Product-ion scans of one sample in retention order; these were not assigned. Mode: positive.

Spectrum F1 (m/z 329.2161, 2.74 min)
105.0323 8
119.0818 5
149.0578 34
153.0680 4
155.1045 4
158.0901 4
175.1151 8
184.0756 4
232.0815 4
293.1215 4
293.2120 4
311.1208 4
312.1899 4
329.2163 100

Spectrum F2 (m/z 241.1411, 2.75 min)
95.0835 10
101.0564 10
105.0687 19
107.0507 11
109.0657 10
116.0680 13
141.0891 13
161.0934 11
168.0741 13
170.0543 11
207.0987 28
207.1364 17
222.0696 21
239.0883 100

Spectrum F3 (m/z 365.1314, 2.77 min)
105.0361 3
106.0338 2
118.0426 2
123.0421 3
147.0792 2
167.0692 20
181.0709 2
191.0693 3
209.0579 2
218.0555 2
284.0865 2
301.1064 2
333.1357 2
365.1336 100

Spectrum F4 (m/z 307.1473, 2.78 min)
115.0549 10
124.9916 10
149.0969 10
155.0198 10
155.0371 9
167.0651 10
181.0499 27
207.0733 10
229.0443 10
265.0671 17
289.1400 15
293.0802 10
305.1393 20
307.1485 100

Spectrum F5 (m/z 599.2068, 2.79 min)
100.0347 99
102.0905 100
112.0395 68
137.1012 43
138.0923 46
184.0977 58
201.1243 47
281.1296 50
283.1534 68
337.1028 84
365.1378 50
548.7371 39
597.2824 45
599.2068 82

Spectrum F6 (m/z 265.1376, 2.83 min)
116.0581 12
128.0605 18
129.0683 10
141.0663 20
171.0393 14
171.1041 11
187.0776 18
231.1019 12
231.1331 17
245.1392 14
249.1114 100
250.1139 17
263.1186 11
265.1400 71

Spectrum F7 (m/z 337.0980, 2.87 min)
154.0683 47
193.1234 43
211.0867 51
218.0703 43
229.0656 45
233.1124 45
235.0744 47
248.1392 43
250.0533 47
258.2527 51
261.1394 43
270.1703 49
335.1494 57
335.1843 100

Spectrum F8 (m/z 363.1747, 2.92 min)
119.0522 14
119.0861 14
132.0708 14
137.0580 78
138.0626 15
163.0740 100
164.0751 27
196.0826 15
203.1128 15
250.1129 14
295.1330 38
296.1337 22
302.1106 15
327.1494 21

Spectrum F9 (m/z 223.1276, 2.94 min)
105.0348 4
110.0667 4
124.0775 4
147.1130 4
151.0650 7
156.0936 4
160.0757 4
163.1282 12
164.1329 4
179.0952 4
179.9823 4
207.1375 9
214.1210 10
223.1288 100

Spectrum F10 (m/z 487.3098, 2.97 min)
132.1009 16
197.1272 10
199.1777 22
200.1796 10
227.1714 40
243.1312 45
244.1329 18
261.1422 100
262.1473 11
356.2164 29
357.2225 17
374.2261 13
384.2153 8
487.3124 49

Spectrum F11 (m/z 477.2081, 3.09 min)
107.0478 100
133.0640 24
137.0583 34
147.0811 25
171.0772 18
175.0733 24
187.1082 27
265.1395 24
281.1531 70
299.1612 18
301.1382 18
331.1518 54
355.1502 22
367.1535 37

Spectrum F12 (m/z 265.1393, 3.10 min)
149.0959 2
155.0644 2
155.1064 2
191.1041 2
207.1388 3
209.1116 6
211.0635 2
226.0633 2
229.1460 4
231.1363 3
246.1446 2
249.1464 4
263.1236 7
265.1398 100

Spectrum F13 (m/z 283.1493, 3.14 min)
135.1173 6
153.0704 10
165.0681 9
171.0018 7
180.0783 6
180.1103 7
182.0701 7
183.0842 6
225.0921 7
240.0908 7
253.0824 32
254.0838 6
281.0886 6
283.1503 100

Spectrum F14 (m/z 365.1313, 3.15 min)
105.0361 2
111.0408 2
167.0725 2
204.0746 2
243.0989 3
248.1390 8
249.1486 3
258.0833 2
267.0858 3
279.1154 2
347.2261 2
363.1229 2
363.1696 3
365.1337 100

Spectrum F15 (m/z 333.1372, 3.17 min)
105.0325 20
135.0832 6
144.0448 6
149.0583 100
150.0614 20
191.1089 6
199.0992 6
218.0966 5
266.0715 6
314.2032 7
315.1255 10
324.1328 16
331.1133 8
333.1346 24

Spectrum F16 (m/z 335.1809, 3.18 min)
105.0300 21
106.0349 22
137.0964 15
149.0574 39
150.0644 42
183.0601 15
184.1269 16
213.0439 16
218.0761 15
232.0391 20
282.1197 16
289.0678 15
333.0829 27
335.1779 100

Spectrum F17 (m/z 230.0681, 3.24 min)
105.0315 94
106.0340 20
123.0410 13
149.0578 100
150.0611 45
155.0618 14
158.9581 13
175.0026 13
180.0729 14
193.1205 15
211.0941 92
212.0968 17
213.1046 16
219.0811 14

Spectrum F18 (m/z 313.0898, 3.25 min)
105.0323 42
107.0876 10
127.0336 14
130.0926 9
134.1005 9
149.0578 100
150.0613 30
151.0391 13
193.0956 9
229.0730 11
237.0953 10
237.1240 10
239.0998 10
311.1340 10

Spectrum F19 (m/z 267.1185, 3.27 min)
116.0594 8
142.0545 6
179.1058 7
189.1214 9
195.1094 6
216.1074 7
227.0339 8
245.0452 7
249.1108 8
249.1505 9
263.0533 8
265.1022 8
265.1360 19
267.1184 100

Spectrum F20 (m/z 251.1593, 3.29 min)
124.0707 2
131.0809 2
150.0646 2
191.0675 2
191.1527 3
193.0817 3
207.0761 2
215.0885 3
216.0255 3
233.1172 3
247.0845 2
249.1053 4
249.1445 4
251.1593 100

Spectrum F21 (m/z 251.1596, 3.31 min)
97.0643 5
105.0707 11
139.1079 5
155.0569 6
158.0244 6
174.0991 6
177.0840 6
195.0565 6
205.0716 5
217.1608 6
231.0526 5
237.0842 6
249.1427 8
251.1607 100

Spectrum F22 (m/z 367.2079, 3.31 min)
105.0768 4
107.0485 4
167.1010 4
168.0714 4
197.1028 4
207.1019 5
208.1048 6
251.1216 29
252.1339 5
265.1318 5
309.1650 14
365.1345 100
365.1929 6
367.2065 53

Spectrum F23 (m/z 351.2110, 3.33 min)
123.0454 6
145.0583 6
165.0539 6
168.0946 6
176.0801 5
199.1008 6
235.0947 8
242.0664 5
243.0542 8
266.0909 6
291.0484 6
293.1352 10
349.1981 27
351.2127 100

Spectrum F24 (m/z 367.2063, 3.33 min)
105.0666 4
219.1380 4
243.0990 6
251.1233 16
271.1121 3
293.1367 4
294.1329 4
309.1668 5
365.1356 100
365.1902 14
367.2069 36

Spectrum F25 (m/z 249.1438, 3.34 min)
131.0525 5
160.0553 7
175.0711 9
176.0774 8
178.0642 6
185.0748 6
191.0621 9
191.1457 7
192.0968 6
199.0730 6
229.1075 6
232.1328 6
247.1324 11
249.1445 100

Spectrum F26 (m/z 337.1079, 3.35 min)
167.1062 4
178.9875 4
181.0522 5
182.0472 3
191.1061 3
197.1084 4
215.0356 3
217.1638 4
237.0598 4
252.1418 3
283.1321 3
335.1827 48
335.2432 4
337.1033 100

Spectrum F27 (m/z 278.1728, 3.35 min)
105.0707 14
107.0459 16
123.0476 12
129.0685 28
141.0690 18
155.0607 15
195.0843 16
211.0742 100
223.0732 13
225.0880 46
226.0952 17
232.1658 27
237.0885 56
261.1305 12

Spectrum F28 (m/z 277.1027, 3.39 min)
107.0465 5
112.0486 5
141.0987 5
150.0427 5
165.1292 8
167.1473 5
200.0894 5
206.0874 6
209.0708 6
211.0691 6
225.0851 6
262.1414 11
267.0874 5
277.1020 100

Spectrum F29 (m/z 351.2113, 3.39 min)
132.0547 7
134.9352 7
197.0162 7
203.1326 7
230.0443 7
232.0903 7
235.0912 11
243.0662 7
248.0888 9
278.1740 13
307.1452 15
349.1645 7
349.1951 18
351.2134 100

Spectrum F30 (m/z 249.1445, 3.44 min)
93.0683 7
95.0873 7
109.0635 7
123.0431 7
147.0742 8
171.1005 8
179.1084 7
208.0758 7
213.0911 6
221.0838 8
228.1094 7
231.1372 10
233.1546 13
249.1450 100

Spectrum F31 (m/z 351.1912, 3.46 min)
111.0408 91
151.0969 34
154.1216 50
170.0593 70
171.0632 97
179.0738 32
181.1315 32
193.0846 39
225.1105 78
253.1499 32
270.0786 32
333.2055 41
349.1612 66
349.2021 100

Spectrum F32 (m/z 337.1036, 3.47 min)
97.0241 4
129.0697 3
148.9828 3
155.1039 3
177.1237 4
179.0658 4
239.0967 3
257.1463 3
268.1217 3
303.1481 5
319.1243 3
335.1790 20
335.2778 4
337.1036 100

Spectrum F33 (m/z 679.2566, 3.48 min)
129.0651 9
131.0832 8
179.0684 8
181.0463 10
297.1033 7
335.1812 14
337.1017 61
338.1049 15
339.1073 8
342.2265 7
365.1342 100
366.1376 20
447.1745 7
569.2167 7

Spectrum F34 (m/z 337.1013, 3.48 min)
123.0828 2
129.0674 2
140.9830 3
185.0937 3
193.1204 3
209.1210 3
249.1411 3
257.0684 3
264.1065 3
265.0938 3
275.0776 4
335.1417 4
335.1804 21
337.1023 100

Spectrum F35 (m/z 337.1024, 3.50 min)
131.0445 2
174.0728 3
175.0789 2
183.0733 2
242.0910 3
245.1102 3
247.0891 2
259.1381 3
263.0509 2
275.2061 3
304.1942 3
318.1482 2
335.1819 23
337.1026 100

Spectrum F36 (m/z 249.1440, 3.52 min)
123.0409 6
140.0780 6
147.0501 6
149.0955 6
152.0659 6
160.0728 5
167.1035 6
183.0813 7
192.9077 5
193.1271 6
200.0865 8
216.1189 6
247.1307 7
249.1448 100

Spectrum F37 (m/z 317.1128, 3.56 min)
105.0320 8
107.0489 6
149.0579 100
150.0628 14
152.9866 5
177.0085 5
177.0924 7
185.0423 6
237.0352 5
260.0991 5
281.1716 7
286.0567 5
315.1831 11
317.1108 15

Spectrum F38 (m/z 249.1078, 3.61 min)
95.0491 3
95.0796 4
107.0815 4
121.0270 4
133.0986 3
149.0993 4
174.0676 4
184.0755 4
187.0709 4
191.0676 4
213.0030 4
229.0894 3
234.1728 3
249.1073 100

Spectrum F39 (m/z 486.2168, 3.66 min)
106.0675 31
163.0726 27
193.1205 29
213.1220 32
237.1914 27
249.1076 36
263.1657 29
273.1093 34
335.2304 27
340.0967 27
451.2727 29
467.9138 27
484.2452 50
486.2161 100

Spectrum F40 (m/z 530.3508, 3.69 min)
114.9611 9
166.0695 9
173.1194 12
195.1039 10
240.1247 10
292.1349 10
302.1348 12
310.1390 9
353.1926 13
384.1801 9
414.0922 9
461.3230 14
513.3323 25
530.3508 100

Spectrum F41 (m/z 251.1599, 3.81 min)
94.0722 5
121.1058 5
155.1040 5
161.0959 5
173.0409 5
185.0425 5
209.0263 6
211.0634 5
211.1125 6
233.1496 6
244.0919 6
249.1471 19
249.1862 5
251.1600 100

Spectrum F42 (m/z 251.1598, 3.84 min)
95.0854 3
105.0320 7
115.0591 4
165.0922 3
191.0978 3
192.0389 3
216.0168 3
231.1070 3
233.1496 4
234.1587 3
249.1139 3
249.1425 19
249.1955 4
251.1597 100

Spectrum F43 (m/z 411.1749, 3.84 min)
215.0194 3
217.0822 100
218.0852 13
223.0783 19
232.0825 4
311.1215 4

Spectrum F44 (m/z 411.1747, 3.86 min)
91.0501 11
169.0367 12
177.0901 10
199.1395 11
217.0824 100
218.0860 19
227.1196 15
251.1531 13
282.1494 10
289.1148 11
303.1377 12
373.1988 11
409.1186 11
409.2575 13

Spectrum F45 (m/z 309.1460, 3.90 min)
107.0473 15
115.0528 13
161.0563 14
162.0656 19
194.0666 19
215.1061 19
229.0874 12
249.0864 15
249.1242 12
255.1028 15
267.1006 14
307.1412 12
307.1796 19
309.1490 100

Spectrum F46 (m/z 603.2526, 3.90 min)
132.0547 6
149.0702 5
193.1272 6
261.1060 33
349.2009 9
365.1339 100
365.1891 6
366.1369 22
367.1471 13
389.0980 6
467.1659 6
485.1608 6
510.3175 6
603.2532 16

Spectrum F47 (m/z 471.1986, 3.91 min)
107.0472 13
147.0413 13
207.0780 10
213.0938 10
233.0758 12
235.0748 14
261.1103 10
262.1059 11
289.1216 9
298.1839 10
309.1474 100
310.1521 28
468.2703 20
469.1852 15

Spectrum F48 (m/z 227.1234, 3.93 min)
100.0834 9
105.0314 12
109.0982 11
123.0773 11
151.1073 10
155.1013 12
163.1159 8
173.1220 9
181.9453 8
184.0917 8
209.1519 9
211.1038 10
211.1403 9
227.1236 100

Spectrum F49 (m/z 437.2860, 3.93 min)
225.1157 8
245.1338 7
249.2175 7
251.1578 7
252.0724 7
274.0861 8
294.2045 10
337.6519 9
365.2390 8
381.2668 9
394.1064 7
435.2382 17
435.2710 39
437.2868 100

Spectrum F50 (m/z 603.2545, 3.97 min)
261.1086 16
262.1136 4
363.1777 4
365.1340 100
366.0732 3
366.1352 20
367.2039 4

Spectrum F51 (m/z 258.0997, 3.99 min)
105.0325 44
106.0348 4
163.0742 100
164.0762 17
178.9989 4
197.0097 3
239.1257 33
240.1303 11
258.0983 43

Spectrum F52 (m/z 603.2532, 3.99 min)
105.0339 3
151.0184 3
261.1076 21
262.1096 4
365.1338 100
366.1360 19
367.1393 5
367.2081 3

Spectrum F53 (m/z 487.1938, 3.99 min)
105.0697 6
146.0336 8
157.0636 7
177.0533 7
178.0627 11
191.0683 7
245.0760 6
251.1217 7
261.1088 17
325.1413 100
326.1453 28
327.1526 12
447.1617 8
485.2296 10

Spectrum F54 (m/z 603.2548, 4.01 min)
183.0948 6
195.1010 4
234.0936 5
261.1078 35
262.1152 5
263.1606 5
291.0788 5
365.1334 100
365.2139 6
366.1382 37
367.1362 9
433.1721 6
496.2634 5
505.6615 5

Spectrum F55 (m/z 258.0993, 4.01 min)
105.0320 52
106.0347 13
117.0905 10
163.0738 100
164.0754 28
207.1360 5
215.0302 5
225.1450 8
236.0903 6
239.1252 41
239.1612 5
240.1304 19
248.1076 5
258.0964 8

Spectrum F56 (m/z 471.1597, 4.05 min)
209.0434 7
211.1009 7
233.0786 10
236.0801 14
261.1090 29
262.1153 20
263.1445 7
265.1382 7
298.1426 7
376.0747 7
403.1765 7
435.2685 8
437.2659 9
471.1605 100

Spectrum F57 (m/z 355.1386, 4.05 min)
145.0183 3
155.0696 9
163.0282 4
214.0824 4
236.0782 100
237.0866 6
238.0766 4
251.0632 3
258.0989 5
261.1229 4
273.0591 11
291.0757 3
321.2517 3
355.1391 5

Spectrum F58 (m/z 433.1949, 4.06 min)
111.0419 24
113.0576 15
155.0688 60
173.0782 14
213.1118 15
227.1248 65
243.1176 17
245.1378 25
389.1764 37
390.1862 15
401.2152 100
413.2148 47
414.2188 14
415.2316 14

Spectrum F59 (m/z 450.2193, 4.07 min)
113.0621 12
127.0672 10
227.1271 30
228.1310 13
243.1231 18
251.1261 11
261.1058 15
309.1689 14
361.2222 12
413.2153 23
431.2307 10
433.2044 100
434.2078 29
435.2097 15

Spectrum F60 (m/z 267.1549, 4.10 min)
111.0806 9
119.0812 8
125.0583 9
125.0961 10
131.0833 7
189.1336 8
207.0753 8
208.1018 8
209.1182 12
211.1501 8
249.1157 8
251.1980 11
265.1740 9
267.1557 100

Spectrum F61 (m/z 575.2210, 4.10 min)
99.0795 9
157.0987 8
188.0458 10
225.1416 8
247.0723 12
259.0909 18
261.1079 48
337.1024 100
338.1094 36
365.1341 9
366.1370 18
389.2001 9
460.1964 8
573.3140 10

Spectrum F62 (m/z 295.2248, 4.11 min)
125.0955 32
137.0963 21
151.1106 67
163.1123 20
165.1261 22
171.1012 29
173.1335 16
241.1891 20
257.2427 25
259.2048 19
277.2149 100
278.2146 30
293.1684 18
295.2213 90

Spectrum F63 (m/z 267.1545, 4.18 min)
123.0441 6
137.0262 6
149.0544 6
165.0434 7
165.1303 7
177.1234 7
206.0261 7
207.1360 8
210.1167 8
233.0906 8
249.1904 8
265.1420 7
265.1773 7
267.1532 100

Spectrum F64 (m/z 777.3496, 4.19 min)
122.0702 8
137.0573 11
151.0794 7
199.1090 8
293.1548 7
355.1172 9
385.1251 8
398.7334 7
429.2498 8
448.9459 7
471.2912 8
579.3067 9
774.3537 8
777.3496 100

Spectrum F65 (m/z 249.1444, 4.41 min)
95.0892 8
97.0261 6
115.1103 7
137.0566 6
145.0965 6
155.1658 7
175.1078 7
176.0773 7
201.1595 6
213.1103 6
230.1045 6
246.1666 6
247.1265 48
249.1447 100

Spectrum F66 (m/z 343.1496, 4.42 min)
105.0324 47
106.0361 11
106.0736 5
109.0240 4
111.1140 5
135.1177 4
163.0736 100
164.0772 15
171.0979 4
207.0903 4
249.1374 5
289.2161 4
291.2008 5
293.2109 5

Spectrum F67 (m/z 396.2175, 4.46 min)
121.1013 18
151.0819 11
152.0095 11
157.0811 10
160.1182 10
161.0968 10
166.0105 10
167.1061 13
177.0927 13
195.1228 15
205.1209 12
251.1955 15
303.0995 11
396.2173 100

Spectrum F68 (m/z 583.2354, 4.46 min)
119.0556 8
177.1236 9
201.1279 13
239.1212 9
302.2679 11
337.1042 11
365.1312 9
549.3085 13
580.3513 14
581.2200 8
581.2686 10
581.3073 9
581.3596 17
583.2393 100

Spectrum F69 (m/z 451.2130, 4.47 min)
93.0683 9
217.1344 10
237.1515 12
259.1508 11
261.1422 10
276.1469 9
298.1150 9
351.2026 11
388.1100 9
431.2570 16
433.2486 9
449.1786 25
449.2564 32
451.2112 100

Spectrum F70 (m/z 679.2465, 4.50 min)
107.0855 14
143.0823 9
245.1311 13
332.2085 10
337.1008 57
338.1061 10
365.1343 100
365.1891 11
366.1386 64
398.8210 9
427.2518 9
521.7525 9
637.3577 10
677.3820 9

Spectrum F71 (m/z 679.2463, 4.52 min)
177.0813 7
203.1128 9
293.1721 7
307.1838 9
335.1739 16
337.1035 71
338.1083 12
365.1334 100
366.1367 32
429.2771 7
433.7560 7
561.0211 8
597.1724 7
677.4017 12

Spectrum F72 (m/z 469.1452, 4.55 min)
119.0882 7
153.0532 4
176.1170 5
211.1404 5
227.1227 4
261.1078 10
277.2186 4
280.1593 4
299.1632 4
353.2113 4
435.2747 4
450.2660 5
466.2507 7
469.1459 100

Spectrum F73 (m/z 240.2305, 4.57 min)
95.0446 1
105.0315 12
107.0814 1
121.1057 1
163.0722 11
163.1451 2
181.0774 1
183.1694 5
190.8752 1
199.0250 2
203.1042 1
218.1199 2
229.0863 2
240.2307 100

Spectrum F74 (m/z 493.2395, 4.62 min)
111.0438 10
201.1112 11
203.1212 8
265.1154 8
273.1669 45
274.1705 12
401.2164 44
402.2154 14
403.2125 10
472.2673 9
473.2735 15
476.2724 13
491.2592 11
493.2390 100

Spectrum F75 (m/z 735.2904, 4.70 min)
103.0568 12
177.0980 14
203.1231 12
216.1922 14
219.1106 11
278.1662 11
283.0920 10
304.6732 11
316.2790 15
375.8936 12
393.2298 11
396.2327 10
447.2692 14
735.2904 100

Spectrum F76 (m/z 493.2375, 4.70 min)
111.0473 5
183.1038 6
201.1095 8
273.1687 29
274.1728 11
304.1390 5
315.6603 5
401.2204 28
457.2538 5
473.2774 12
474.2784 5
491.2564 7
491.2925 8
493.2388 100

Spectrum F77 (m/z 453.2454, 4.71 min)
135.0762 9
163.1076 11
207.1763 9
228.1245 10
233.1062 9
244.1030 9
245.1367 9
271.0957 10
342.0648 11
351.2076 14
451.2095 24
451.2651 12
451.3083 14
453.2443 100

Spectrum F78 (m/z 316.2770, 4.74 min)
105.0324 36
133.0687 7
149.0577 100
150.0589 10
177.0866 12
197.1868 8
227.0477 6
228.1064 6
248.2235 6
250.2503 12
280.2614 64
281.2655 28
298.2685 10
309.1476 7

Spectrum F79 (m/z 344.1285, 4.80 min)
105.0322 38
145.0165 8
155.0703 12
159.0359 5
163.0743 100
164.0757 13
180.0544 5
219.0519 5
240.2295 7
251.0761 13
273.0657 6
307.2294 8
327.2146 13
344.1284 98

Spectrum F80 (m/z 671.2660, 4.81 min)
288.2897 22
294.2422 26
361.1998 19
365.1250 25
373.1581 20
516.6971 19
543.2492 20
583.2476 23
621.2016 20
650.2993 27
651.3136 27
668.3469 25
669.2731 100
669.3721 28

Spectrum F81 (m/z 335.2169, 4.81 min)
105.0320 4
106.0410 4
139.0400 5
148.0791 5
149.0566 12
150.0597 8
155.0668 5
165.1350 5
174.1070 5
220.0564 5
289.1487 5
311.0920 6
333.2022 16
335.2173 100

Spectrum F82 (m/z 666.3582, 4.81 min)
111.0440 30
147.1201 24
155.0696 86
173.0788 22
177.1237 22
241.1548 17
288.2832 35
311.1902 16
321.2012 19
365.1310 28
587.2687 24
649.3068 100
650.3100 44
663.4016 15

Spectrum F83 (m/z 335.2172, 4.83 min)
95.0485 3
105.0330 3
149.0606 9
150.0609 6
216.0694 2
253.1499 2
276.1372 2
280.2278 2
315.1236 2
315.2365 2
315.2930 2
316.2855 5
333.2005 6
335.2173 100

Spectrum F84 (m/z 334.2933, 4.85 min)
98.0274 9
105.0322 21
149.0588 100
150.0614 36
152.1003 9
171.0953 10
223.1083 9
265.0717 8
279.2336 11
298.2695 9
314.1607 9
316.2794 32
332.3146 21
334.2946 40

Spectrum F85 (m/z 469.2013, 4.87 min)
105.0676 8
119.0840 5
147.1163 7
151.0721 7
200.0838 6
227.1237 7
247.1314 5
261.1022 9
295.1956 6
354.6772 5
409.1804 11
437.2313 6
467.2111 5
469.2014 100

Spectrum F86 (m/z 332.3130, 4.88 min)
98.9805 5
105.0328 18
106.0369 5
149.0589 100
150.0590 12
155.1052 12
205.1209 9
253.1782 5
269.0796 5
270.2764 8
295.2256 5
309.8972 5
330.2220 7
332.3133 54

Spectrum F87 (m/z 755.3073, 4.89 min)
105.0686 11
157.1035 11
162.0941 8
168.0816 9
169.1060 8
201.1301 15
313.1818 7
365.1356 7
391.2123 7
481.6940 8
494.2855 8
554.2695 9
751.4609 8
755.3056 100

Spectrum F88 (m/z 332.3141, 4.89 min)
105.0315 25
105.0706 7
111.0093 6
133.0985 6
149.0578 100
150.0644 11
151.0648 9
176.1538 7
193.0829 7
282.9982 8
294.2814 13
298.1940 8
324.1588 7
332.3137 37

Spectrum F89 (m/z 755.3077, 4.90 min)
110.0687 7
135.0808 8
155.0618 7
167.0842 15
169.0979 10
231.1161 10
253.1636 18
365.1335 7
373.2055 8
448.7737 8
461.2802 8
545.3193 17
753.4326 8
755.3062 100

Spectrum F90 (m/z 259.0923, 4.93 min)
91.0539 60
123.0775 55
139.1478 55
152.1151 67
202.0121 52
203.1740 83
205.1513 57
223.1403 81
225.0540 52
226.0692 55
227.1587 62
233.0516 69
257.1089 52
257.2363 100

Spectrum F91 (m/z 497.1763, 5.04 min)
127.1076 4
133.0985 4
251.1230 5
261.1048 18
266.1978 5
277.1953 5
279.1285 6
307.1862 4
342.1676 4
382.0962 4
394.2128 5
465.2768 8
495.2941 5
497.1752 100

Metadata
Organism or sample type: Homo sapiens
Mass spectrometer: maXis
Study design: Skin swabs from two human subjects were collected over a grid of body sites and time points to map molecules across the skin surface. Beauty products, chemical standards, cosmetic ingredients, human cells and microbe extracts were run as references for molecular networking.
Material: skin swab
Dataset: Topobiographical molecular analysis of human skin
